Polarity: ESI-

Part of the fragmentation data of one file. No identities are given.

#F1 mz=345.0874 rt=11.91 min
[134.0358,1]
[147.0438,3]
[161.0720,1]
[174.0673,2]
[182.0207,1]
[203.0575,1]
[234.1248,1]
[241.0038,2]
[281.1255,10]
[345.0873,100]
